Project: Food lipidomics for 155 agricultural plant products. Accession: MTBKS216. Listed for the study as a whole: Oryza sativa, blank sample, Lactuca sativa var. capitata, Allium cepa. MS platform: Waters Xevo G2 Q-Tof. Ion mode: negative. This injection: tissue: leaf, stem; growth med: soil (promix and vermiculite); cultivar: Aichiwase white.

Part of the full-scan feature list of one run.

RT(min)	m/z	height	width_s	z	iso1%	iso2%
12.27	130.038	2.6e2	3	-	-	-
12.27	199.807	2.1e2	1	-	-	-
12.27	734.461	2.2e2	2	-	-	-
12.28	485.280	2.9e2	5	-	-	-
12.28	255.819	2.7e2	4	-	-	-
12.28	322.715	7.4e2	2	-	-	-
12.29	221.841	2.4e2	3	-	-	-
12.29	197.810	5.3e2	3	-	-	-
12.30	106.042	3.4e2	2	-	-	-
12.30	134.038	3.1e2	1	-	-	-
12.30	119.945	2.4e2	1	-	-	-
12.30	146.962	2.3e2	3	-	-	-
12.31	693.448	4.4e2	5	-	-	-
12.31	124.049	4.9e2	2	-	-	-
12.31	182.842	2.0e2	2	-	-	-
12.32	142.883	3.7e2	1	-	-	-
12.32	187.937	3.3e2	2	-	-	-
12.33	195.813	4.6e2	2	-	-	-
12.33	123.057	2.7e2	3	-	-	-
12.34	221.845	3.4e2	3	-	-	-
12.34	199.801	2.4e2	3	-	-	-
12.34	492.099	2.1e2	3	-	-	-
12.35	940.561	2.5e2	1	-	-	-
12.35	150.065	3.8e2	2	-	-	-
12.35	811.490	2.6e2	1	-	-	-
12.35	954.532	2.5e2	1	-	-	-
12.35	187.938	2.2e2	3	-	-	-
12.35	820.534	2.2e2	2	-	-	-
12.36	322.718	5.0e2	2	-	-	-
12.36	148.051	2.5e2	4	-	-	-
12.37	195.813	8.0e2	2	-	-	-
12.37	197.806	5.6e2	11	-	-	-
12.38	107.021	2.2e2	2	-	-	-
12.39	697.485	5.8e2	1	-	-	-
12.39	100.930	8.0e2	3	-	-	-
12.39	144.880	4.7e2	6	-	-	-
12.39	106.041	2.6e2	1	-	-	-
12.40	672.470	4.4e2	7	-	-	-
12.40	101.931	2.2e2	1	-	-	-
12.40	110.037	2.0e2	2	-	-	-
12.42	123.057	2.8e2	3	-	-	-
12.44	142.881	7.3e2	2	-	-	-
12.44	255.819	3.6e2	2	-	-	-
12.44	110.041	2.6e2	2	-	-	-
12.44	221.844	2.5e2	1	-	-	-
12.45	282.919	2.1e2	2	-	-	-
12.46	102.930	2.1e2	2	-	-	-
12.47	124.052	2.4e2	3	-	-	-
12.48	261.890	3.6e2	4	-	-	-
12.49	197.808	6.1e2	7	-	-	-
12.49	162.891	3.5e2	2	-	-	-
12.49	101.932	3.0e2	1	-	-	-
12.49	182.836	2.7e2	2	-	-	-
12.49	159.979	2.2e2	2	-	-	-
12.51	952.520	2.3e2	3	-	-	-
12.51	106.038	2.2e2	4	-	-	-
12.52	120.057	2.0e2	2	-	-	-
12.52	127.051	2.8e2	3	-	-	-
12.53	159.975	2.7e2	3	-	-	-
12.53	123.056	2.5e2	2	-	-	-
12.54	137.032	3.2e2	2	-	-	-
12.54	670.456	2.9e2	4	-	-	-
12.54	199.805	2.2e2	3	-	-	-
12.54	286.755	2.3e2	2	-	-	-
12.54	696.469	8.1e2	2	-	-	-
12.54	219.846	4.5e2	4	-	-	-
12.54	691.434	2.2e2	7	-	-	-
12.55	320.719	5.4e2	5	-	-	-
12.55	144.880	4.8e2	2	-	-	-
12.56	195.813	3.2e2	5	-	-	-
12.57	130.043	2.3e2	3	-	-	-
12.57	107.022	3.6e2	2	-	-	-
12.57	123.056	2.4e2	2	-	-	-
12.57	756.445	2.3e2	4	-	-	-
12.58	696.477	5.2e2	9	-	-	-
12.59	120.051	4.6e2	2	-	-	-
12.59	138.017	3.1e2	3	-	-	-
12.59	324.713	2.5e2	3	-	-	-
12.60	134.037	6.7e2	2	-	-	-
12.61	693.451	5.0e2	1	-	-	-
12.61	670.461	3.9e2	1	-	-	-
12.62	159.975	2.1e2	2	-	-	-
12.62	197.807	2.8e2	2	-	-	-
12.63	146.964	3.5e2	3	-	-	-
12.63	127.051	2.1e2	1	-	-	-
12.63	144.881	7.5e2	2	-	-	-
12.63	226.899	5.0e2	4	-	-	-
12.63	124.052	3.2e2	4	-	-	-
12.64	136.050	5.2e2	2	-	-	-
12.64	182.837	3.5e2	1	-	-	-
12.64	159.980	2.3e2	1	-	-	-
12.65	693.453	5.2e2	3	1	71	-
12.65	187.942	2.9e2	2	-	-	-
12.66	107.026	2.7e2	2	-	-	-
12.66	134.034	2.7e2	2	-	-	-
12.67	669.454	7.2e2	8	-	-	-
12.67	672.461	4.7e2	4	-	-	-
12.67	148.053	2.5e2	4	-	-	-
12.67	106.041	3.7e2	3	-	-	-
12.67	122.035	2.1e2	2	-	-	-
12.68	187.936	4.1e2	1	-	-	-
12.69	195.810	2.2e2	2	-	-	-
12.69	162.838	2.2e2	2	-	-	-
12.69	670.428	2.3e2	3	-	-	-
12.70	182.836	4.8e2	2	-	-	-
12.70	124.050	2.9e2	1	-	-	-
12.71	669.442	7.1e2	3	-	-	-
12.71	670.460	5.6e2	2	-	-	-
12.71	157.930	2.7e2	2	-	-	-
12.71	101.934	3.3e2	2	-	-	-
12.72	127.051	5.7e2	1	-	-	-
12.72	672.466	5.4e2	3	-	-	-
12.73	134.036	2.3e2	2	-	-	-
12.73	124.053	2.2e2	3	-	-	-
12.73	102.932	2.2e2	3	-	-	-
12.74	696.467	4.7e2	3	-	-	-
12.74	174.953	3.4e2	2	-	-	-
12.74	136.049	2.2e2	4	-	-	-
12.74	698.482	2.5e2	3	-	-	-
12.74	261.886	2.4e2	1	-	-	-
12.75	672.474	4.3e2	2	-	-	-
12.75	257.821	2.3e2	5	-	-	-
12.75	324.715	4.4e2	4	-	-	-
12.75	144.882	3.9e2	2	-	-	-
12.77	162.840	4.7e2	2	-	-	-
12.77	673.475	2.9e2	2	-	-	-
12.78	697.470	2.7e2	4	-	-	-
12.78	697.479	6.4e2	2	-	-	-
12.79	255.824	2.6e2	3	-	-	-
12.79	322.716	7.5e2	8	-	-	-
12.79	219.845	5.8e2	8	-	-	-
12.79	696.465	5.7e2	3	-	-	-
12.79	187.939	2.8e2	2	-	-	-
12.79	189.859	2.8e2	4	-	-	-
12.79	221.844	5.5e2	4	-	-	-
12.79	693.453	3.0e2	3	-	-	-
12.79	174.955	2.9e2	3	-	-	-
12.80	224.898	3.9e2	2	-	-	-
12.80	190.932	3.2e2	2	-	-	-
12.81	261.892	4.8e2	2	-	-	-
12.81	871.628	2.3e2	4	-	-	-
12.81	169.875	2.3e2	3	-	-	-
12.83	870.627	4.5e2	2	-	-	-
12.83	318.717	2.6e2	5	-	-	-
12.83	261.896	2.6e2	2	-	-	-
12.84	158.975	5.0e2	2	-	-	-
12.85	697.485	4.2e2	3	-	-	-
12.85	136.052	2.2e2	2	-	-	-
12.86	693.452	3.8e2	6	-	-	-
12.86	324.707	3.5e2	2	-	-	-
12.87	164.835	6.2e2	2	-	-	-
12.87	188.968	2.1e2	2	-	-	-
12.87	694.443	3.6e2	2	-	-	-
12.87	160.841	3.2e2	3	-	-	-
12.88	693.460	4.0e2	3	-	-	-
12.88	320.713	4.0e2	5	-	-	-
12.88	324.715	2.1e2	2	-	-	-
12.88	695.472	7.7e2	2	-	-	-
12.88	670.451	3.3e2	1	-	-	-
12.88	136.051	2.2e2	2	-	-	-
12.88	696.472	7.0e2	1	-	-	-
12.88	100.932	5.9e2	5	-	-	-
12.88	322.715	4.8e2	2	-	-	-
12.88	162.841	2.5e2	5	-	-	-
12.89	158.975	3.7e2	3	-	-	-
12.89	144.882	4.1e2	2	-	-	-
12.90	142.882	4.8e2	2	-	-	-
12.90	670.463	3.2e2	1	-	-	-
12.90	146.964	5.6e2	4	-	-	-
12.91	132.869	2.9e2	2	-	-	-
12.92	146.937	4.8e2	1	-	-	-
12.92	320.720	4.8e2	4	-	-	-
12.93	263.891	3.5e2	2	-	-	-
12.93	341.055	2.3e2	2	-	-	-
12.93	169.875	2.1e2	1	-	-	-
12.93	310.878	2.2e2	2	-	-	-
12.95	219.846	4.4e2	2	-	-	-
12.95	324.717	2.5e2	3	-	-	-
12.95	696.470	5.7e2	2	-	-	-
12.95	697.485	3.6e2	3	-	-	-
12.95	321.896	2.2e2	2	-	-	-
12.96	123.055	2.0e2	3	-	-	-
12.96	130.964	3.9e2	3	-	-	-
12.96	167.877	2.0e2	3	-	-	-
12.97	304.911	5.3e2	3	-	-	-
12.97	318.926	2.7e2	3	-	-	-
12.98	158.975	3.0e2	2	-	-	-
12.98	106.040	2.6e2	3	-	-	-
12.99	322.715	5.9e2	7	-	-	-
12.99	695.465	8.3e2	4	1	30	-
12.99	693.443	3.1e2	2	-	-	-
12.99	219.848	5.4e2	4	-	-	-
13.00	318.932	3.3e2	1	-	-	-
13.00	112.997	2.8e2	3	-	-	-
13.00	320.715	4.4e2	2	-	-	-
13.01	669.446	3.7e2	5	-	-	-
13.01	226.893	3.1e2	2	-	-	-
13.01	162.838	3.0e2	2	-	-	-
13.01	132.869	5.0e2	1	-	-	-
13.01	134.865	3.2e2	3	-	-	-
13.01	324.716	2.9e2	2	-	-	-
13.02	180.900	2.3e2	3	-	-	-
13.02	160.841	3.4e2	4	-	-	-
13.02	182.921	2.2e2	6	-	-	-
13.04	671.463	4.3e2	3	-	-	-
13.04	221.846	5.1e2	2	-	-	-
13.04	695.469	5.0e2	2	-	-	-
13.04	109.037	6.2e2	4	-	-	-
13.04	130.965	2.7e2	3	-	-	-
13.05	322.712	7.1e2	4	-	-	-
13.05	669.453	4.2e2	1	-	-	-
13.05	172.867	2.2e2	3	-	-	-
13.06	167.878	3.9e2	3	-	-	-
13.06	219.845	2.7e2	2	-	-	-
13.06	320.711	5.4e2	3	-	-	-
13.06	137.009	3.4e2	3	-	-	-
13.07	304.915	4.5e2	1	-	-	-
13.07	162.839	5.1e2	2	-	-	-
13.08	324.712	3.3e2	4	-	-	-
13.09	109.040	7.2e2	4	-	-	-
13.09	182.921	3.1e2	4	-	-	-
13.09	187.858	3.5e2	2	-	-	-
13.09	141.865	2.4e2	3	-	-	-
13.09	303.938	2.3e2	3	-	-	-
13.10	134.864	6.7e2	2	-	-	-
13.10	160.839	3.5e2	3	-	-	-
13.10	184.917	4.9e2	2	-	-	-
13.10	322.715	4.1e2	2	-	-	-
13.10	106.040	3.4e2	2	-	-	-
13.11	146.966	3.2e2	3	-	-	-
13.11	132.869	5.0e2	2	-	-	-
13.13	160.845	4.4e2	3	-	-	-
13.13	182.836	2.7e2	2	-	-	-
13.13	203.941	2.2e2	6	-	-	-
13.14	322.713	3.6e2	2	-	-	-
13.14	318.934	2.3e2	1	-	-	-
13.14	123.057	2.7e2	5	-	-	-
13.15	324.724	2.4e2	2	-	-	-
13.16	671.468	3.6e2	2	-	-	-
13.16	187.862	2.0e2	4	-	-	-
13.16	106.041	3.7e2	2	-	-	-
13.16	182.840	3.1e2	2	-	-	-
13.17	142.881	4.0e2	3	-	-	-
13.17	206.973	3.1e2	2	-	-	-
13.17	278.738	2.3e2	1	-	-	-
13.17	322.711	3.3e2	2	-	-	-
13.18	276.743	3.9e2	2	-	-	-
13.18	252.996	3.2e2	2	-	-	-
13.18	323.994	2.1e2	2	-	-	-
13.18	230.768	3.3e2	1	-	-	-
13.18	146.967	2.1e2	3	-	-	-
13.19	174.956	7.7e2	4	-	-	-
13.19	182.920	7.1e2	5	-	-	-
13.20	162.838	5.7e2	2	-	-	-
13.20	219.847	5.5e2	4	-	-	-
13.20	256.958	2.6e2	2	-	-	-
13.21	180.840	8.3e2	3	-	-	-
13.21	106.041	3.6e2	2	-	-	-
13.21	671.475	3.1e2	4	-	-	-
13.22	322.713	3.2e2	1	-	-	-
13.22	261.889	2.6e2	3	-	-	-
13.22	109.037	5.1e2	2	-	-	-
13.23	695.469	3.0e2	3	-	-	-
13.23	205.940	2.2e2	2	-	-	-
13.24	221.846	3.0e2	2	-	-	-
13.25	176.840	7.9e2	2	-	-	-
13.25	276.738	2.8e2	3	-	-	-
13.26	134.988	2.3e2	2	-	-	-
13.26	320.716	6.3e2	2	-	-	-
13.26	142.882	3.0e2	2	-	-	-
13.27	276.743	4.6e2	3	-	-	-
13.27	146.964	2.7e2	4	-	-	-
13.27	139.896	2.0e2	4	-	-	-
13.28	180.839	8.2e2	6	-	-	-
13.28	166.906	3.6e2	2	-	-	-
13.29	109.038	8.1e2	2	-	-	-
13.29	671.477	2.6e2	2	-	-	-
13.29	162.837	2.0e2	4	-	-	-
13.29	212.893	2.2e2	2	-	-	-
13.30	136.859	2.8e2	2	-	-	-
13.30	110.039	3.5e2	3	-	-	-
13.30	144.881	3.5e2	4	-	-	-
13.30	303.937	2.1e2	1	-	-	-
13.31	322.714	4.5e2	5	-	-	-
13.31	320.722	4.2e2	2	-	-	-
13.32	278.736	4.2e2	2	-	-	-
13.32	234.759	2.7e2	2	-	-	-
13.33	252.994	3.2e2	2	-	-	-
13.33	299.000	2.3e2	4	-	-	-
13.34	276.744	6.0e2	1	-	-	-
13.35	210.894	2.4e2	2	-	-	-
13.35	136.865	3.2e2	2	-	-	-
13.35	671.470	3.0e2	1	-	-	-
13.35	178.978	2.2e2	1	-	-	-
13.36	303.937	2.8e2	3	-	-	-
13.36	137.010	2.9e2	7	-	-	-
13.37	144.878	3.4e2	4	-	-	-
13.37	180.841	6.7e2	2	-	-	-
13.37	162.838	3.1e2	2	-	-	-
13.37	139.899	2.4e2	1	-	-	-
13.37	230.767	2.2e2	2	-	-	-
13.38	256.961	3.6e2	1	-	-	-
13.38	221.846	2.4e2	2	-	-	-
13.38	320.715	3.4e2	4	-	-	-
13.39	219.843	5.2e2	2	-	-	-
13.39	120.054	2.2e2	2	-	-	-
13.39	322.718	4.8e2	2	-	-	-
13.39	142.884	2.2e2	4	-	-	-
13.40	136.865	5.4e2	3	-	-	-
13.40	219.847	4.1e2	4	-	-	-
13.40	203.942	2.9e2	2	-	-	-
13.40	160.837	2.7e2	3	-	-	-
13.40	121.036	2.3e2	2	-	-	-
13.41	174.957	3.9e2	2	-	-	-
13.41	232.765	7.4e2	5	-	-	-
13.41	136.862	5.1e2	9	-	-	-
13.41	234.763	4.4e2	2	-	-	-
13.42	206.971	4.3e2	1	-	-	-
13.42	102.950	3.4e2	1	-	-	-
13.42	278.743	4.1e2	4	-	-	-
13.43	322.712	4.2e2	4	-	-	-
13.43	210.898	2.7e2	3	-	-	-
13.43	261.888	2.6e2	3	-	-	-
13.43	166.908	5.7e2	3	-	-	-
13.43	230.765	4.2e2	4	-	-	-
13.44	123.057	2.0e2	3	-	-	-
13.45	106.039	3.6e2	3	-	-	-
13.45	212.894	2.1e2	3	-	-	-
13.47	221.841	3.7e2	3	-	-	-
13.47	144.882	3.8e2	3	-	-	-
13.49	160.843	2.8e2	4	-	-	-
13.49	219.843	4.7e2	2	-	-	-
13.49	320.717	4.5e2	2	-	-	-
13.49	123.058	4.1e2	1	-	-	-
13.49	137.008	2.9e2	3	-	-	-
13.49	174.956	4.0e2	4	-	-	-
13.49	146.964	2.0e2	2	-	-	-
13.50	234.763	3.6e2	7	-	-	-
13.51	137.006	4.2e2	1	-	-	-
13.51	166.909	4.0e2	2	-	-	-
13.51	205.938	2.5e2	2	-	-	-
13.51	180.840	7.2e2	8	-	-	-
13.51	210.949	7.3e2	5	-	-	-
13.51	232.765	5.6e2	6	-	-	-
13.51	178.978	3.9e2	3	-	-	-
13.51	102.946	3.4e2	2	-	-	-
13.52	106.042	4.0e2	1	-	-	-
13.52	320.713	3.9e2	3	-	-	-
13.53	219.849	4.1e2	3	-	-	-
13.55	174.958	4.5e2	3	-	-	-
13.56	219.840	4.0e2	2	-	-	-
13.57	322.711	4.2e2	2	-	-	-
13.57	109.041	6.5e2	7	-	-	-
13.58	228.979	3.0e2	2	-	-	-
13.58	278.739	2.4e2	3	-	-	-
13.58	136.052	2.2e2	2	-	-	-
13.58	210.951	4.4e2	4	-	-	-
13.59	221.841	2.7e2	4	-	-	-
13.59	146.966	2.0e2	4	-	-	-
13.59	160.845	2.2e2	2	-	-	-
13.60	219.846	4.3e2	2	-	-	-
13.60	169.831	2.1e2	2	-	-	-
13.60	178.977	3.8e2	2	-	-	-
13.60	252.999	2.0e2	1	-	-	-
13.61	299.007	3.8e2	1	-	-	-
13.61	280.736	3.4e2	2	-	-	-
13.61	142.885	2.3e2	2	-	-	-
13.61	144.878	3.9e2	2	-	-	-
13.61	324.710	3.0e2	2	-	-	-
13.61	197.807	2.4e2	5	-	-	-
13.62	320.718	3.3e2	3	-	-	-
13.63	123.056	2.0e2	3	-	-	-
13.64	142.887	5.2e2	2	-	-	-
13.64	341.042	2.7e2	3	-	-	-
13.64	320.716	3.1e2	2	-	-	-
13.65	276.740	4.8e2	3	-	-	-
13.65	184.916	4.0e2	1	-	-	-
13.65	144.884	3.6e2	5	-	-	-
13.65	276.744	3.4e2	1	-	-	-
13.66	219.843	5.1e2	2	-	-	-
13.67	221.841	2.4e2	4	-	-	-
13.68	174.959	2.6e2	3	-	-	-
13.69	276.736	3.3e2	3	-	-	-
13.69	206.973	2.7e2	2	-	-	-
13.69	230.768	3.3e2	2	-	-	-
13.70	162.841	2.1e2	7	-	-	-
13.71	210.949	4.9e2	2	-	-	-
13.71	144.883	3.3e2	1	-	-	-
13.71	221.845	3.5e2	3	-	-	-
13.71	280.738	2.6e2	2	-	-	-
13.72	318.717	2.4e2	1	-	-	-
13.73	219.847	5.0e2	6	-	-	-
13.73	341.043	2.1e2	2	-	-	-
13.73	134.865	7.6e2	5	-	-	-
13.74	174.957	3.2e2	3	-	-	-
13.75	221.840	2.6e2	4	-	-	-
13.75	278.740	3.7e2	6	-	-	-
13.76	232.765	4.6e2	8	-	-	-
13.76	206.973	3.4e2	2	-	-	-
13.76	256.953	2.3e2	4	-	-	-
